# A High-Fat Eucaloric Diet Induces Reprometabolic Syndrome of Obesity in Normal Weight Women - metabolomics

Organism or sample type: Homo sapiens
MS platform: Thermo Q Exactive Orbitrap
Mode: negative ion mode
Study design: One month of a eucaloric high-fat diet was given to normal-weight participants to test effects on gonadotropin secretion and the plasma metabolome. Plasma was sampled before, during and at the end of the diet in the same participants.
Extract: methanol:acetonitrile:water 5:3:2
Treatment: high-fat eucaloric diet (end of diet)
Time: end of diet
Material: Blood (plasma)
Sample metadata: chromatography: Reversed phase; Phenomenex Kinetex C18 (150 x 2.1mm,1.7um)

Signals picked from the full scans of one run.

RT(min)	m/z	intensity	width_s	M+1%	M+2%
3.68	262.988	8.4e4	5	-	-
3.68	311.296	7.5e4	1	-	-
3.68	160.038	7.5e4	10	-	-
3.68	162.054	7.3e4	7	-	-
3.70	197.046	8.1e4	8	-	-
3.71	114.008	1.7e5	5	-	-
3.71	112.014	9.9e4	23	-	-
3.71	117.932	9.2e4	5	-	-
3.71	248.080	8.9e4	6	-	-
3.71	294.111	8.7e4	3	-	-
3.71	259.095	7.8e4	6	-	-
3.71	296.127	6.9e4	7	-	-
3.71	190.109	6.5e4	2	-	-
3.71	257.079	5.8e4	2	-	-
3.71	162.041	2.6e5	20	-	-
3.71	214.084	1.8e5	5	-	-
3.71	96.019	1.6e5	3	-	-
3.71	203.057	1.4e5	28	-	-
3.71	148.025	1.4e5	21	-	-
3.71	109.998	1.3e5	14	-	-
3.71	105.019	1.2e5	25	-	-
3.71	174.933	1.2e5	5	-	-
3.71	139.014	1.1e5	23	-	-
3.71	94.028	1.1e5	42	-	-
3.71	215.093	8.5e4	40	-	-
3.71	317.127	7.6e4	2	-	-
3.71	213.097	7.3e4	6	-	-
3.71	147.075	6.9e4	5	-	-
3.71	203.104	6.7e4	3	-	-
3.71	174.049	6.5e4	3	-	-
3.71	277.004	5.7e4	4	-	-
3.72	182.950	1.7e5	11	-	-
3.72	159.942	9.8e4	8	-	-
3.72	245.116	7.7e4	6	-	-
3.72	211.081	6.9e4	3	-	-
3.72	92.013	6.1e4	4	-	-
3.72	205.966	1.3e5	15	-	-
3.72	267.100	8.1e4	8	-	-
3.73	201.957	1.2e5	15	-	-
3.74	156.944	2.2e5	9	-	-
3.74	106.028	7.6e4	2	-	-
3.74	100.924	7.3e4	3	-	-
3.74	417.341	7.3e4	2	-	-
3.74	192.088	7.2e4	3	-	-
3.74	180.032	6.9e4	3	-	-
3.74	106.037	4.3e5	3	-	-
3.74	106.044	3.0e5	2	-	-
3.74	106.050	1.1e5	5	-	-
3.74	137.071	8.1e4	7	-	-
3.74	83.021	7.6e4	7	-	-
3.74	168.077	7.0e4	2	-	-
3.74	66.016	6.5e4	2	-	-
3.74	236.094	6.0e4	2	-	-
3.74	72.008	4.5e4	2	-	-
3.75	346.994	3.4e5	4	-	-
3.75	885.551	2.5e5	3	49	-
3.75	194.048	1.9e5	3	-	-
3.75	106.046	1.2e5	9	-	-
3.75	185.074	9.4e4	2	-	-
3.75	219.088	9.2e4	10	-	-
3.75	137.939	8.9e4	3	-	-
3.75	467.287	8.3e4	6	-	-
3.75	534.355	8.0e4	3	-	-
3.75	124.059	7.8e4	5	-	-
3.75	890.465	7.7e4	3	-	-
3.75	178.066	7.6e4	2	-	-
3.75	141.066	6.9e4	10	-	-
3.75	151.070	6.8e4	2	-	-
3.75	152.082	6.4e4	3	-	-
3.75	99.007	6.2e4	9	-	-
3.75	866.466	5.0e4	2	-	-
3.77	134.893	1.7e5	3	-	-
3.77	776.560	4.0e5	3	49	59
3.77	742.540	3.7e5	3	51	16
3.77	716.525	2.6e5	3	45	-
3.77	794.572	1.2e5	3	57	-
3.77	890.593	1.1e5	2	59	-
3.77	595.495	9.5e4	4	-	-
3.77	726.545	7.5e4	3	-	-
3.77	201.906	6.9e4	4	-	-
3.77	85.173	6.1e4	2	-	-
3.77	871.692	5.9e4	6	-	-
3.77	403.326	4.6e4	2	-	-
3.77	93.511	4.2e4	3	-	-
3.77	86.062	4.2e4	1	-	-
3.78	160.935	3.9e5	5	-	-
3.78	256.846	2.7e5	3	-	-
3.78	351.203	1.8e5	3	-	-
3.78	898.492	1.7e5	4	57	-
3.78	164.034	8.0e4	2	-	-
3.78	724.530	7.6e4	3	57	-
3.78	858.526	7.6e4	3	-	-
3.78	257.847	7.5e4	4	-	-
3.78	300.157	6.8e4	1	-	-
3.78	816.577	6.7e4	6	-	-
3.78	818.592	6.6e4	3	-	-
3.78	91.953	6.4e4	1	-	-
3.78	174.886	6.0e4	2	-	-
3.78	924.504	4.2e4	2	-	-
3.78	87.951	4.0e4	1	-	-
3.78	285.083	3.2e5	8	-	-
3.78	876.577	1.5e5	3	60	-
3.78	91.842	1.3e5	2	-	-
3.78	802.561	8.8e4	4	46	-
3.78	316.948	8.6e4	1	-	-
3.78	252.904	7.4e4	2	-	-
3.78	920.563	6.5e4	1	-	-
3.78	167.020	5.9e4	3	-	-
3.78	830.593	5.9e4	2	-	-
3.78	207.105	5.7e4	4	-	-
3.78	91.841	5.5e4	3	-	-
3.78	94.509	4.5e4	2	-	-
3.78	320.891	4.4e4	1	-	-
3.78	144.066	3.7e4	2	-	-
3.78	816.533	3.0e4	4	-	-
3.79	91.002	4.1e5	2	-	-
3.79	524.279	3.7e5	3	32	-
3.79	180.972	2.9e5	2	-	-
3.79	173.056	2.4e5	1	-	-
3.79	564.331	2.3e5	4	34	-
3.79	248.961	2.3e5	2	-	-
3.79	101.932	2.2e5	5	-	-
3.79	894.549	2.0e5	2	56	-
3.79	262.976	1.8e5	2	-	-
3.79	116.034	1.8e5	2	-	-
3.79	145.923	1.5e5	5	-	-
3.79	387.115	1.5e5	2	-	-
3.79	330.964	9.9e4	2	-	-
3.79	98.938	9.6e4	4	-	-
3.79	154.996	9.4e4	1	-	-
3.79	102.018	8.9e4	3	-	-
3.79	908.564	8.6e4	4	-	-
3.79	102.955	8.5e4	3	-	-
3.79	129.975	8.5e4	2	-	-
3.79	857.676	8.1e4	4	52	-
3.79	804.577	6.6e4	4	-	-
3.79	918.548	5.6e4	2	-	-
3.79	185.915	5.2e4	3	-	-
3.79	102.931	4.9e4	6	-	-
3.79	342.873	4.8e4	1	-	-
3.79	142.050	4.6e4	6	-	-
3.79	656.319	4.5e4	2	-	-
3.79	242.176	3.2e4	4	-	-
3.80	71.012	2.1e5	27	-	-
3.80	128.958	1.9e5	3	-	-
3.80	194.988	1.4e5	3	-	-
3.80	159.040	9.8e4	2	-	-
3.80	342.000	9.5e4	2	-	-
3.80	636.351	8.4e4	3	-	-
3.80	117.054	7.8e4	6	-	-
3.80	461.965	7.1e4	1	-	-
3.80	341.109	6.9e4	2	-	-
3.80	142.928	6.2e4	3	-	-
3.80	216.062	5.7e4	2	-	-
3.80	401.131	5.6e4	3	-	-
3.80	130.050	5.5e4	2	-	-
3.80	202.047	4.6e4	2	-	-
3.80	480.310	8.9e4	5	-	-
3.80	215.009	8.8e4	17	-	-
3.80	634.335	8.1e4	3	-	-
3.80	538.316	6.5e4	5	-	-
3.80	131.070	5.7e4	6	-	-
3.80	241.145	4.4e4	7	-	-
3.80	276.992	3.6e4	2	-	-
3.80	167.996	3.4e4	1	-	-
3.80	189.058	2.8e4	1	-	-
3.81	155.990	2.2e5	2	-	-
3.81	142.974	1.5e5	4	-	-
3.81	517.245	9.4e4	2	-	-
3.81	170.006	7.2e4	2	-	-
3.81	105.018	7.0e4	8	-	-
3.81	203.082	6.0e4	2	-	-
3.81	115.002	5.2e4	9	-	-
3.81	648.351	5.2e4	3	-	-
3.81	171.138	4.7e4	29	-	-
3.81	666.400	4.4e4	2	-	-
3.81	189.016	4.3e4	2	-	-
3.81	909.567	4.1e4	3	-	-
3.81	84.989	3.4e4	3	-	-
3.81	138.018	3.0e4	3	-	-
3.81	172.997	1.2e5	3	-	-
3.81	792.581	9.2e4	3	58	-
3.81	478.295	8.5e4	5	-	-
3.81	638.278	6.1e4	6	-	-
3.81	146.024	5.7e4	19	-	-
3.81	652.384	4.7e4	4	-	-
3.81	680.416	3.5e4	4	-	-
3.82	347.003	2.4e5	3	-	-
3.82	578.347	2.0e5	3	-	-
3.82	156.990	2.0e5	3	-	-
3.82	348.001	1.9e5	4	-	-
3.82	476.279	1.5e5	3	-	-
3.82	348.998	9.5e4	3	-	-
3.82	198.931	7.4e4	9	-	-
3.82	137.023	7.2e4	5	-	-
3.82	103.039	7.0e4	27	-	-
3.82	650.367	6.4e4	4	-	-
3.82	552.332	6.2e4	6	-	-
3.82	638.368	5.3e4	6	-	-
3.82	171.019	5.0e4	9	-	-
3.82	223.020	4.5e4	2	-	-
3.82	786.531	4.5e4	2	-	-
3.82	506.325	4.0e4	5	-	-
3.82	164.071	3.9e4	1	-	-
3.82	199.170	3.7e4	2	-	-
3.82	159.938	3.8e5	5	-	-
3.82	299.099	2.0e5	14	-	-
3.82	129.054	1.9e5	26	-	-
3.82	156.944	1.4e5	7	-	-
3.82	165.018	1.3e5	6	-	-
3.82	241.092	9.1e4	4	-	-
3.82	640.294	7.5e4	6	-	-
3.82	114.948	6.0e4	5	-	-
3.82	664.384	5.3e4	2	-	-
3.82	217.046	5.1e4	5	-	-
3.82	187.119	4.8e4	4	-	-
3.82	660.262	4.3e4	3	-	-
3.82	113.023	4.2e4	18	-	-
3.82	289.946	3.8e4	3	-	-
3.83	195.905	4.6e5	20	9	-
3.83	209.004	6.4e4	4	-	-
3.83	176.092	5.4e4	2	-	-
3.83	213.085	4.8e4	5	-	-
3.83	138.970	4.8e4	6	-	-
3.84	272.884	1.7e5	12	-	-
3.84	192.911	1.7e5	19	-	-
3.84	235.979	7.2e4	13	-	-
3.84	236.977	6.3e4	10	-	-
3.84	273.884	5.5e4	12	-	-
3.84	162.019	3.8e4	5	-	-
3.84	208.934	3.7e4	3	-	-
3.84	134.054	3.4e4	14	-	-
3.84	115.039	1.8e5	31	-	-
3.84	88.039	1.1e5	3	-	-
3.84	143.070	9.8e4	19	-	-
3.84	171.498	7.6e4	8	-	-
3.84	145.032	7.0e4	11	-	-
3.84	201.957	6.3e4	7	-	-
3.84	114.055	6.0e4	5	-	-
3.84	203.030	5.4e4	8	-	-
3.84	201.113	4.3e4	2	-	-
3.84	302.963	4.1e4	6	-	-
3.84	227.101	4.0e4	2	-	-
3.84	176.894	3.9e4	2	-	-
3.84	199.069	3.2e4	5	-	-
3.84	144.066	3.0e4	2	-	-
3.84	199.098	2.9e4	2	-	-
3.85	236.971	4.4e5	16	-	-
3.85	131.081	4.1e5	8	-	-
3.85	279.233	1.6e5	5	-	-
3.85	344.006	1.5e5	6	-	-
3.85	233.867	1.2e5	8	-	-
3.85	174.933	1.2e5	16	-	-
3.85	145.061	1.2e5	5	-	-
3.85	171.102	1.1e5	13	-	-
3.85	142.943	7.8e4	13	-	-
3.85	295.228	5.1e4	4	-	-
3.85	288.948	4.7e4	7	-	-
3.85	325.185	3.3e4	2	-	-
3.85	500.279	3.8e5	5	31	-
3.85	297.244	1.0e5	5	-	-
3.85	126.055	5.1e4	13	-	-
3.86	365.219	7.4e4	5	-	-
3.86	94.003	3.3e4	6	-	-
3.87	281.249	4.6e5	5	22	-
3.87	221.958	4.1e5	16	-	-
3.87	239.078	3.8e5	15	-	-
3.87	271.941	2.9e5	12	-	-
3.87	612.262	1.0e5	4	42	-
3.87	289.897	6.9e4	19	-	-
3.87	116.914	5.8e4	7	-	-
3.87	339.928	4.8e4	8	-	-
3.87	178.965	4.6e4	18	-	-
3.87	85.039	4.4e4	3	-	-
3.87	171.048	4.2e4	12	-	-
3.87	269.213	4.1e4	3	-	-
3.87	175.861	3.5e4	12	-	-
3.87	280.237	3.5e4	2	-	-
3.87	132.959	3.2e4	2	-	-
3.87	274.883	3.1e4	1	-	-
3.87	135.038	2.8e4	2	-	-
3.88	177.967	3.8e5	16	-	-
3.88	232.869	1.2e5	7	-	-
3.88	176.970	1.2e5	24	-	-
3.88	201.135	9.9e4	4	-	-
3.88	211.919	9.3e4	21	-	-
3.88	227.201	7.6e4	7	-	-
3.88	157.086	7.3e4	16	-	-
3.88	238.969	6.5e4	11	-	-
3.88	253.217	6.2e4	8	-	-
3.88	608.319	5.4e4	7	-	-
3.88	116.893	5.4e4	12	-	-
3.88	240.161	4.1e4	6	-	-
3.88	622.335	4.0e4	3	-	-
3.88	311.897	3.3e4	5	-	-
3.88	257.925	3.9e5	20	-	-
3.88	103.002	1.5e5	5	-	-
3.88	116.940	5.6e4	10	-	-
3.88	174.886	4.8e4	6	-	-
3.88	236.878	3.7e4	5	-	-
3.88	232.975	3.3e4	5	-	-
3.89	222.956	1.8e5	17	-	-
3.89	100.003	1.6e5	10	-	-
3.89	219.851	1.2e5	16	-	-
3.89	208.940	8.0e4	17	-	-
3.89	116.071	6.4e4	6	-	-
3.89	104.034	6.4e4	8	-	-
3.90	228.064	7.6e4	4	-	-
3.90	122.974	6.7e4	23	-	-
3.90	168.042	6.4e4	3	-	-
3.90	242.080	5.7e4	7	-	-
3.90	290.895	5.1e4	20	-	-
3.90	112.936	4.9e4	6	-	-
3.90	238.913	4.5e4	14	-	-
3.90	258.940	4.5e4	14	-	-
3.90	452.279	4.0e4	4	-	-
3.90	142.982	3.9e4	9	-	-
3.91	130.964	6.9e4	15	-	-
3.91	325.913	6.4e4	9	-	-
3.91	240.982	4.4e4	5	-	-
3.91	542.337	3.9e4	6	-	-
3.91	242.176	3.7e4	4	-	-
3.91	210.931	2.7e4	6	-	-
3.91	207.942	1.7e5	17	-	-
3.91	162.967	4.1e4	5	-	-
3.91	164.071	3.1e4	5	-	-
3.91	256.946	2.6e4	1	-	-
3.92	118.923	2.3e5	7	-	-
3.92	176.949	1.8e5	15	-	-
3.92	130.086	1.1e5	7	-	-
3.92	292.946	6.2e4	10	-	-
3.92	98.971	6.1e4	4	-	-
3.92	274.880	6.0e4	3	-	-
3.92	276.874	6.0e4	2	-	-
3.92	292.891	5.7e4	11	-	-
3.92	254.997	4.5e4	5	-	-
3.92	300.912	4.4e4	5	-	-
3.92	299.045	4.3e4	10	-	-
3.92	161.010	4.2e4	4	-	-
3.92	159.030	4.1e4	4	-	-
3.92	233.924	3.6e4	6	-	-
3.92	172.051	3.6e4	2	-	-
3.92	269.013	3.3e4	4	-	-
3.92	113.988	2.9e4	4	-	-
3.92	221.963	2.8e4	5	-	-
3.92	304.980	2.8e4	4	-	-
3.92	272.939	2.6e4	8	-	-
3.92	66.016	4.8e4	18	-	-
3.92	96.975	4.6e4	15	-	-
3.92	312.899	4.1e4	10	-	-
3.92	119.961	2.8e4	7	-	-
3.93	290.964	5.3e4	6	-	-
3.93	210.900	4.6e4	14	-	-
3.93	276.949	3.3e4	4	-	-
3.93	270.975	2.9e4	3	-	-
3.93	224.094	2.9e4	3	-	-
3.94	208.934	3.0e4	6	-	-
3.95	240.945	4.2e4	5	-	-
3.95	206.944	2.5e5	16	-	-
3.95	72.992	2.2e5	11	-	-
3.95	132.029	8.3e4	14	-	-
3.95	162.967	8.2e4	3	-	-
3.95	141.985	7.1e4	19	-	-
3.95	147.920	4.3e4	17	-	-
3.95	130.956	4.1e4	12	-	-
3.95	213.935	3.6e4	14	-	-
3.95	157.005	3.6e4	12	-	-
3.95	203.067	3.2e4	7	-	-
3.96	163.952	1.9e5	18	-	-
3.96	162.934	1.3e5	18	-	-
3.96	193.926	6.0e4	17	-	-
3.96	199.883	3.5e4	9	-	-
3.96	88.039	2.6e4	4	-	-
3.96	232.925	2.1e5	13	-	-
3.96	310.903	6.9e4	11	-	-
3.96	192.928	6.3e4	15	-	-
3.96	146.994	4.2e4	6	-	-
3.96	114.987	3.8e4	10	-	-
3.96	229.084	3.5e4	5	-	-
3.97	270.943	6.8e4	21	-	-
3.97	211.073	3.4e4	5	-	-
3.98	243.909	3.4e5	16	-	-
3.98	160.938	3.1e5	17	-	-
3.98	196.885	2.0e5	14	-	-
3.98	161.913	1.8e5	7	-	-
3.98	234.920	1.6e5	12	-	-
3.98	149.936	9.0e4	12	-	-
3.98	199.919	6.9e4	14	-	-
3.98	174.863	6.2e4	15	-	-
3.98	228.089	5.4e4	14	-	-
3.98	134.896	4.5e4	3	-	-
3.98	151.070	3.9e4	20	-	-
3.98	118.943	3.8e4	10	-	-
3.98	212.901	3.3e4	9	-	-
3.98	160.070	3.1e4	13	-	-
3.98	134.059	3.1e4	4	-	-
3.98	237.089	3.0e4	8	-	-
3.98	187.073	2.9e4	4	-	-
3.98	116.924	1.7e5	11	-	-
3.98	244.925	9.2e4	13	-	-
